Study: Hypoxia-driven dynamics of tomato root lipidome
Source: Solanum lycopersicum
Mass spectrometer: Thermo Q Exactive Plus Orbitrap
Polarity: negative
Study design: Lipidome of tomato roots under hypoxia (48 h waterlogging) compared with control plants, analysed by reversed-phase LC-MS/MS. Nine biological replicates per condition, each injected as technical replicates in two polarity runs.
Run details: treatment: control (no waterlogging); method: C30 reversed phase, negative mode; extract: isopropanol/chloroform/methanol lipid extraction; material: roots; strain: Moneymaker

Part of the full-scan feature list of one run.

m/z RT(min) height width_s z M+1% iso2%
115.8794 0.52 8.5e4 5 - - -
144.8668 0.60 6.5e4 3 - - -
117.9350 0.64 3.7e5 10 - - -
115.9149 0.64 8.2e4 9 - - -
115.8787 0.64 8.0e4 7 - - -
144.8654 0.64 7.9e4 7 - - -
112.9800 0.65 5.6e4 4 - - -
112.9451 0.65 5.5e4 5 - - -
279.0722 0.66 1.9e5 5 - - -
128.0340 0.67 9.7e4 9 - - -
197.8072 0.67 7.9e4 5 - - -
101.9400 0.68 2.2e5 20 - - -
144.9169 0.69 9.5e4 26 - - -
115.9592 0.69 8.2e4 5 - - -
144.9780 0.69 8.0e4 5 - - -
195.8101 0.69 5.4e4 5 - - -
115.9153 0.73 6.8e4 8 - - -
115.8796 0.74 7.7e4 6 - - -
144.8667 0.74 7.6e4 6 - - -
193.9306 0.75 6.1e4 17 - - -
335.9123 0.78 2.0e5 44 - - -
144.9167 0.81 1.1e5 8 - - -
100.9245 0.82 3.3e5 20 - - -
181.8886 0.82 2.6e5 3 - - -
144.8655 0.82 9.8e4 8 - - -
112.9802 0.85 3.8e5 13 - - -
132.8990 0.85 3.7e5 5 - - -
137.8906 0.85 3.0e5 5 - - -
118.9255 0.85 2.4e5 27 - - -
261.9143 0.85 2.1e5 15 - - -
117.9238 0.85 2.1e5 12 - - -
115.8789 0.85 1.6e5 8 - - -
183.8971 0.85 1.5e5 13 - - -
173.8682 0.85 1.1e5 8 - - -
115.9603 0.85 9.2e4 29 - - -
182.8993 0.85 8.8e4 10 - - -
128.9273 0.85 8.4e4 8 - - -
329.9018 0.85 7.6e4 10 - - -
132.8728 0.85 6.8e4 5 - - -
157.0496 0.88 4.4e5 11 - - -
